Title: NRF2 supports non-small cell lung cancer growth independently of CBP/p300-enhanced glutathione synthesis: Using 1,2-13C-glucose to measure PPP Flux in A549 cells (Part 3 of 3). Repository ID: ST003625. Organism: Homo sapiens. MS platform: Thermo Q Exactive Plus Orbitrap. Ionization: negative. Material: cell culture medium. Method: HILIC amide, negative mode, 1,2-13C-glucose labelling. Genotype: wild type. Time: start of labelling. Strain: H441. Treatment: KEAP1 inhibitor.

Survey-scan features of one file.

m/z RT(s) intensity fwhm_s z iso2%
98.035 172 8.9e4 2 - -
251.105 172 7.8e4 5 - -
190.062 172 7.8e4 3 - -
176.057 172 7.6e4 3 - -
61.971 172 7.6e4 4 - -
129.029 173 9.8e4 12 - -
249.100 175 1.2e5 6 - -
125.899 175 7.0e4 4 - -
127.000 175 6.4e5 2 - -
124.051 176 1.0e6 3 - -
172.062 176 2.5e5 2 - -
202.073 176 2.1e5 4 - -
205.072 176 2.0e5 4 - -
212.094 176 1.5e5 4 - -
201.078 176 1.3e5 4 - -
158.046 176 1.2e5 1 - -
106.004 176 1.1e5 3 - -
239.105 176 9.0e4 4 - -
225.089 176 1.7e5 2 - -
188.093 176 8.8e4 2 - -
99.007 177 8.3e4 6 - -
62.984 177 7.4e4 4 - -
215.128 177 7.1e4 2 - -
281.099 177 8.1e4 3 - -
127.000 177 1.1e6 3 - -
218.103 177 2.4e5 3 - -
120.056 178 1.1e6 4 1 -
68.013 178 1.0e6 1 - -
131.035 178 9.8e5 1 - -
157.051 178 9.4e5 2 1 -
136.051 178 9.0e5 4 - -
118.040 178 8.5e5 1 - -
148.051 178 8.2e5 2 1 -
122.035 178 7.7e5 3 - -
134.035 178 6.9e5 2 - -
110.035 178 6.7e5 3 - -
116.024 178 6.5e5 4 - -
105.045 178 6.4e5 2 - -
97.039 178 6.0e5 1 - -
121.051 178 6.0e5 4 - -
95.024 178 5.7e5 2 - -
150.066 178 5.0e5 2 - -
147.067 178 4.8e5 4 - -
175.062 178 4.8e5 2 - -
107.024 178 4.7e5 2 - -
104.024 178 4.0e5 1 - -
90.009 178 4.0e5 1 - -
108.019 178 3.5e5 2 - -
138.066 178 3.5e5 2 - -
198.078 178 3.2e5 2 - -
189.077 178 3.1e5 2 - -
161.046 178 2.9e5 2 - -
121.040 178 2.8e5 4 - -
146.071 178 2.8e5 2 - -
187.062 178 2.4e5 4 - -
185.082 178 2.4e5 2 - -
66.009 178 2.3e5 1 - -
142.040 178 2.3e5 4 - -
96.055 178 2.2e5 1 - -
210.078 178 2.2e5 2 - -
133.040 178 2.1e5 2 - -
82.040 178 2.1e5 4 - -
160.062 178 2.0e5 2 - -
119.024 178 2.0e5 4 - -
161.082 178 2.0e5 1 - -
106.075 178 1.9e5 2 - -
178.061 178 1.9e5 1 - -
65.997 178 1.9e5 1 - -
216.089 178 1.7e5 4 - -
106.036 178 1.7e5 4 - -
214.073 178 1.7e5 4 - -
125.035 178 1.7e5 2 - -
67.029 178 1.7e5 1 - -
164.046 178 1.7e5 4 - -
106.005 178 1.7e5 1 - -
184.062 178 1.6e5 4 - -
156.056 178 1.6e5 4 - -
94.029 178 1.6e5 2 - -
173.046 178 1.6e5 2 - -
139.050 178 1.6e5 4 - -
146.035 178 1.6e5 2 - -
135.055 178 1.6e5 2 - -
117.020 178 1.6e5 4 - -
169.051 178 1.5e5 2 - -
155.035 178 1.5e5 3 - -
228.089 178 1.5e5 3 - -
93.008 178 1.4e5 1 - -
188.057 178 1.4e5 4 - -
196.062 178 1.4e5 4 - -
80.024 178 1.4e5 1 - -
193.072 178 1.4e5 1 - -
143.035 178 1.3e5 1 - -
174.067 178 1.3e5 2 - -
204.089 178 1.2e5 4 - -
135.030 178 1.2e5 4 - -
140.046 178 1.2e5 2 - -
158.071 178 1.2e5 4 - -
151.050 178 1.2e5 1 - -
192.077 178 1.1e5 2 - -
94.040 178 1.0e5 3 - -
113.034 178 1.0e5 5 - -
117.045 178 1.0e5 4 - -
179.057 178 1.0e5 4 - -
199.073 178 9.9e4 2 - -
154.061 178 9.6e4 2 - -
229.084 178 9.4e4 4 - -
200.057 178 9.0e4 2 - -
255.100 178 8.9e4 12 - -
219.088 178 8.7e4 4 - -
201.089 178 8.7e4 2 - -
111.055 178 8.2e4 2 - -
223.073 178 7.1e4 4 - -
119.016 179 1.0e6 32 - -
127.000 179 9.6e5 3 - -
289.102 179 7.4e5 2 1 -
117.928 179 5.8e5 2 - -
333.092 179 2.9e5 2 - -
249.100 179 2.2e5 3 - -
116.933 179 1.9e5 53 - -
183.015 179 1.6e5 2 - -
144.029 179 1.2e5 10 - -
248.850 179 1.1e5 2 - -
125.899 179 1.1e5 2 - -
160.935 179 1.0e5 1 - -
248.956 179 8.6e4 11 - -
90.009 180 2.1e5 2 - -
173.082 180 1.7e5 2 - -
307.112 180 1.5e5 3 - -
173.046 180 1.3e5 1 - -
146.035 180 1.2e5 1 - -
156.056 180 1.1e5 1 - -
143.035 180 7.9e4 1 - -
125.899 181 7.6e4 3 - -
109.040 182 9.0e5 1 - -
132.056 182 6.0e5 1 - -
107.035 182 4.8e5 1 - -
145.051 182 4.7e5 1 - -
130.040 182 3.5e5 1 - -
131.035 182 2.8e5 1 - -
157.051 182 2.5e5 1 - -
159.067 182 2.5e5 1 - -
134.035 182 2.4e5 1 - -
107.024 182 2.0e5 1 - -
133.051 182 2.0e5 1 - -
159.058 182 3.5e5 2 - -
262.989 183 1.1e5 9 - -
247.013 183 9.1e4 6 - -
125.899 183 1.0e5 2 - -
122.975 183 1.1e5 21 - -
171.946 184 1.6e5 13 - -
116.971 184 7.4e4 3 - -
132.056 184 1.1e6 1 - -
68.013 184 1.1e6 1 - -
145.051 184 1.1e6 1 - -
124.050 184 1.1e6 1 - -
130.040 184 1.0e6 1 - -
107.035 184 9.0e5 1 - -
136.051 184 7.9e5 1 - -
107.043 184 7.8e5 1 - -
120.056 184 7.3e5 1 - -
116.024 184 7.3e5 1 - -
118.040 184 6.7e5 1 - -
157.051 184 6.5e5 1 - -
163.062 184 6.3e5 1 - -
148.051 184 6.2e5 1 - -
122.035 184 6.2e5 1 - -
97.039 184 6.1e5 1 - -
171.067 184 5.5e5 1 - -
110.035 184 5.0e5 1 - -
95.024 184 5.0e5 1 - -
159.066 184 4.8e5 1 - -
134.035 184 4.8e5 1 - -
105.045 184 4.8e5 1 - -
107.024 184 4.7e5 1 - -
123.055 184 4.4e5 1 - -
133.051 184 4.3e5 1 - -
186.078 184 3.8e5 1 - -
121.051 184 3.6e5 1 - -
175.062 184 3.6e5 2 - -
150.066 184 3.3e5 1 - -
66.009 184 3.2e5 1 - -
134.071 184 3.2e5 1 - -
108.019 184 3.2e5 1 - -
65.997 184 3.2e5 2 - -
147.067 184 3.0e5 1 - -
144.056 184 2.9e5 1 - -
178.061 184 2.9e5 2 - -
138.066 184 2.5e5 1 - -
198.078 184 2.5e5 1 - -
82.040 184 2.5e5 1 - -
117.019 184 2.3e5 1 - -
173.082 184 2.3e5 1 - -
172.062 184 2.3e5 1 - -
161.046 184 2.3e5 1 - -
142.040 184 2.2e5 1 - -
177.077 184 2.1e5 1 - -
160.051 184 2.0e5 1 - -
202.073 184 1.9e5 1 - -
146.071 184 1.9e5 1 - -
189.077 184 1.9e5 1 - -
162.066 184 1.8e5 2 - -
93.008 184 1.6e5 1 - -
120.019 184 1.6e5 1 - -
187.061 184 1.6e5 1 - -
119.024 184 1.4e5 1 - -
173.046 184 1.4e5 1 - -
139.050 184 1.4e5 1 - -
225.089 184 1.4e5 1 - -
190.073 184 1.4e5 1 - -
143.035 184 1.3e5 1 - -
169.051 184 1.3e5 2 - -
183.067 184 1.3e5 2 - -
164.046 184 1.2e5 1 - -
144.066 184 1.2e5 3 - -
96.056 184 1.2e5 2 - -
135.030 184 1.1e5 2 - -
133.040 184 1.1e5 1 - -
152.046 184 1.1e5 4 - -
212.094 184 1.1e5 1 - -
180.077 184 1.1e5 1 - -
94.029 184 1.0e5 1 - -
201.077 184 9.7e4 1 - -
194.973 184 9.1e4 2 - -
166.061 184 8.2e4 2 - -
169.061 184 7.8e4 5 - -
171.027 184 1.8e5 11 - -
125.899 185 1.2e5 3 - -
62.984 185 1.0e5 3 - -
136.051 185 3.6e5 1 - -
100.932 185 1.8e5 9 - -
149.046 185 1.3e5 2 - -
205.072 185 1.0e5 3 - -
248.986 185 2.8e5 18 - -
116.933 185 2.0e5 2 - -
174.001 185 9.8e4 7 - -
95.979 185 7.8e4 3 - -
179.037 186 9.4e5 17 - -
248.984 186 2.4e5 10 - -
248.990 186 1.1e5 10 - -
144.922 186 7.0e4 7 - -
248.848 186 2.0e5 4 - -
311.020 186 1.8e5 3 1 -
125.899 186 1.4e5 3 - -
137.035 186 2.1e5 3 - -
243.062 186 1.5e5 2 - -
303.013 186 9.7e4 6 - -
248.956 186 9.7e4 7 - -
121.040 187 2.8e5 4 - -
116.971 187 8.2e4 4 - -
341.084 187 7.8e4 4 - -
88.003 187 2.1e5 2 - -
130.086 188 6.3e5 1 - -
130.991 188 4.2e5 26 - -
61.019 188 1.7e5 3 - -
160.934 188 1.2e5 12 - -
85.003 188 1.2e5 10 - -
99.925 188 1.2e5 6 - -
201.113 188 1.0e5 3 - -
132.056 189 2.0e5 3 - -
107.035 189 1.9e5 2 - -
118.040 189 1.3e5 2 - -
139.025 189 9.6e4 2 - -
182.031 189 1.1e6 2 - -
115.039 189 4.8e5 20 - -
109.040 189 4.7e5 3 - -
124.050 189 2.9e5 2 - -
128.034 189 1.7e5 2 - -
136.051 189 1.6e5 2 - -
163.062 189 1.3e5 1 - -
148.051 189 1.2e5 3 - -
147.067 189 7.3e4 3 - -
171.065 189 4.5e5 2 - -
116.933 189 2.6e5 4 - -
125.899 189 1.5e5 1 - -
161.913 189 9.9e4 3 - -
200.986 189 7.2e4 2 - -
164.071 190 9.4e5 6 1 -
169.123 190 9.3e4 9 - -
127.025 190 1.2e5 2 - -
141.091 190 8.6e4 3 - -
246.075 190 8.4e4 4 - -
105.045 190 1.2e5 3 - -
273.891 190 8.5e4 9 - -
254.961 191 7.2e4 8 - -
103.002 191 1.1e5 6 - -
125.899 191 1.3e5 3 - -
116.933 192 2.5e5 2 - -
212.090 192 2.4e5 5 - -
249.101 192 2.2e5 11 - -
311.169 192 1.5e5 9 - -
200.056 192 1.5e5 2 - -
325.184 192 1.1e5 7 - -
87.019 192 9.9e4 12 - -
137.985 192 9.3e4 13 - -
286.912 192 2.6e5 17 - -
173.045 192 1.4e5 2 - -
175.000 192 9.8e4 9 - -
60.031 192 1.6e5 4 - -
256.961 192 1.5e5 21 - -
131.070 192 8.5e4 13 - -
115.075 192 2.4e5 8 - -
60.019 193 2.1e5 2 - -
123.901 193 4.5e5 4 - -
116.933 193 2.9e5 2 - -
153.030 193 9.0e4 7 - -
298.060 193 7.8e4 9 - -
163.062 194 8.3e4 3 - -
143.915 194 7.3e4 4 - -
125.899 194 1.5e5 2 - -
404.078 195 1.6e5 2 - -
201.535 195 1.4e5 2 - -
121.040 195 2.5e5 4 - -
248.845 195 2.1e5 5 - -
248.990 195 9.8e4 6 - -
302.001 195 8.1e4 1 - -
112.998 195 7.0e4 5 - -
116.933 196 2.8e5 3 - -
129.038 196 1.1e5 2 - -
131.090 196 3.8e5 5 - -
248.986 196 2.7e5 8 - -
61.019 196 1.3e5 4 - -
249.103 196 1.2e5 1 - -
288.077 197 1.4e5 5 - -
360.977 197 1.1e5 6 - -
250.982 197 1.4e5 13 - -
123.901 197 5.7e5 6 - -
179.055 197 5.5e5 6 - -
113.023 197 1.7e5 8 - -
136.891 197 1.0e5 4 - -
60.019 198 2.4e5 2 - -
109.040 198 5.1e5 1 - -
121.040 198 3.5e5 3 - -
134.035 198 2.6e5 2 - -
111.019 198 2.6e5 1 - -
96.008 198 2.1e5 1 - -
119.024 198 1.8e5 1 - -
125.035 198 1.8e5 1 - -
99.019 198 1.5e5 3 - -
136.051 198 1.5e5 2 - -
152.046 198 1.4e5 1 - -
114.019 198 1.4e5 6 - -
110.024 198 1.3e5 3 - -
138.030 198 1.1e5 1 - -
141.030 198 1.0e5 2 - -
126.019 198 8.8e4 2 - -
139.050 198 7.2e4 4 - -
125.899 198 2.2e5 4 - -
131.034 199 7.5e5 2 - -
210.931 199 5.1e5 27 - -
112.954 199 3.4e5 19 - -
124.990 199 9.4e4 13 - -
60.019 199 2.2e5 2 - -
142.974 199 1.2e5 23 - -
143.034 199 1.1e5 7 - -
192.958 199 9.7e4 2 - -
60.014 199 9.0e4 2 - -
202.987 199 1.1e6 33 - -
136.990 199 3.1e5 52 - -
174.992 199 1.8e5 5 - -
449.063 199 8.5e4 8 - -
107.035 200 8.2e4 2 - -
200.986 200 7.5e4 3 - -
114.935 200 5.7e5 25 - -
171.065 200 4.2e5 6 1 -
118.926 200 3.5e5 8 - -
125.899 200 1.8e5 3 - -
85.003 200 1.3e5 21 - -
103.002 200 1.1e5 5 - -
112.014 200 1.1e5 3 - -
313.931 201 8.4e5 17 - -
94.979 201 6.7e5 59 - -
154.946 201 4.8e5 14 - -
95.951 201 3.5e5 14 - -
121.040 201 3.1e5 2 - -
209.934 201 1.5e5 14 - -
160.934 201 1.3e5 3 - -
327.057 201 1.1e5 20 - -
217.105 201 8.1e4 11 - -
114.933 201 5.1e5 16 - -
219.007 201 1.8e5 30 - -
348.042 201 1.7e5 23 - -
302.055 201 1.5e5 12 - -
171.873 201 1.4e5 16 - -
115.920 201 8.5e4 20 - -
167.877 201 4.7e5 21 - -
248.985 201 2.5e5 3 - -
173.003 201 2.1e5 15 - -
184.009 201 1.5e5 44 - -
99.924 201 1.5e5 13 - -
130.956 201 1.2e5 14 - -
165.021 201 1.1e5 12 - -
248.990 201 9.8e4 9 - -
234.976 201 7.9e4 17 - -
89.940 201 7.5e4 15 - -
116.971 201 7.7e4 3 - -
142.050 201 7.5e4 5 - -
293.176 202 9.7e4 4 - -
213.982 202 8.9e4 10 - -
224.027 202 1.6e5 7 - -
217.011 202 1.5e5 8 - -
